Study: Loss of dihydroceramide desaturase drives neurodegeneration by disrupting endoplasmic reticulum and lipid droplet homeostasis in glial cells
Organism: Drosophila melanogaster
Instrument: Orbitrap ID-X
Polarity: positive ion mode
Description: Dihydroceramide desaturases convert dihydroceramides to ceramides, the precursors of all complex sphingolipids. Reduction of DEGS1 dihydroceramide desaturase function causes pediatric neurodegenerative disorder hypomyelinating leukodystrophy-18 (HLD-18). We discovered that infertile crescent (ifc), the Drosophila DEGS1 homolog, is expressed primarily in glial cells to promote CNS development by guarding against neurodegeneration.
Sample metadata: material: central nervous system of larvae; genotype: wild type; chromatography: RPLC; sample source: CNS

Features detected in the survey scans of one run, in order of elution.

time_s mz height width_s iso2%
81 550.825 4.8e4 3 -
81 495.241 4.7e4 3 -
81 275.960 4.6e4 3 -
81 544.765 4.5e4 2 -
81 490.776 4.4e4 2 -
81 445.963 4.4e4 2 -
81 525.288 2.9e5 3 -
81 692.835 2.5e5 3 -
81 634.876 2.3e5 3 -
81 232.917 2.2e5 4 -
81 294.939 1.8e5 3 -
81 750.793 1.7e5 2 -
81 760.822 1.4e5 3 -
81 574.779 1.4e5 3 -
81 214.990 1.4e5 3 -
81 584.808 1.3e5 3 -
81 309.989 1.3e5 3 -
81 380.845 1.2e5 3 -
81 226.045 1.2e5 3 -
81 626.844 1.2e5 3 -
81 458.862 1.2e5 3 -
81 390.874 1.1e5 3 -
81 494.838 1.1e5 3 -
81 526.849 1.1e5 3 -
81 818.781 1.1e5 3 -
81 810.749 1.0e5 2 -
81 363.163 1.0e5 3 -
81 269.994 9.6e4 2 -
81 407.189 9.3e4 3 -
81 508.789 8.9e4 2 -
81 752.790 8.7e4 3 -
81 228.037 8.7e4 3 -
81 296.009 8.7e4 2 -
81 800.720 7.8e4 3 -
81 820.778 7.7e4 3 -
81 828.809 7.5e4 3 -
81 694.832 7.2e4 3 -
81 594.837 7.2e4 3 -
81 562.826 7.2e4 2 -
81 762.819 6.7e4 2 -
81 876.739 6.0e4 2 -
81 482.838 5.9e4 2 -
81 417.969 5.6e4 2 -
81 377.976 5.5e4 2 -
81 267.978 5.4e4 2 -
81 282.978 5.3e4 3 -
81 374.858 5.1e4 3 -
81 318.218 4.8e4 6 -
81 450.830 4.8e4 3 -
81 886.768 4.7e4 2 -
81 300.004 4.6e4 2 -
81 435.935 4.3e4 3 -
81 319.136 1.7e5 3 -
81 702.863 1.2e5 3 -
81 355.058 8.6e4 2 -
81 287.070 5.0e4 2 -
81 896.797 4.8e4 2 -
82 504.846 1.1e5 3 -
82 494.818 4.7e4 4 -
82 690.748 4.4e4 2 -
82 564.359 1.7e5 6 -
82 210.050 1.3e5 3 -
82 514.875 8.4e4 3 -
82 368.871 8.3e4 3 -
82 336.016 7.8e4 3 -
82 426.830 7.6e4 4 -
82 234.894 6.8e4 3 -
82 562.805 6.8e4 3 -
82 630.792 6.7e4 3 -
82 249.061 6.7e4 3 -
82 652.411 6.3e4 5 -
82 428.827 6.0e4 3 -
82 698.780 5.3e4 3 -
82 438.856 5.0e4 3 -
82 650.850 5.0e4 3 -
82 235.057 4.5e4 5 -
82 766.767 4.4e4 2 -
83 232.897 2.3e5 3 -
83 520.333 2.3e5 5 -
83 446.888 1.6e5 3 -
83 275.110 1.3e5 4 -
83 436.859 1.3e5 3 -
83 608.385 1.1e5 5 -
83 378.900 1.0e5 3 -
83 301.126 1.0e5 3 -
83 257.100 9.1e4 3 -
83 640.821 7.8e4 3 -
83 572.834 7.5e4 3 -
83 231.084 6.8e4 3 -
83 582.863 6.3e4 3 -
83 632.790 5.7e4 2 -
83 708.808 5.2e4 2 -
83 338.861 5.2e4 5 -
83 564.802 5.1e4 3 -
83 310.913 5.1e4 2 -
83 328.832 4.9e4 5 -
83 552.776 4.9e4 2 -
83 476.307 2.3e5 5 -
83 585.288 2.2e5 6 -
83 437.236 2.2e5 5 -
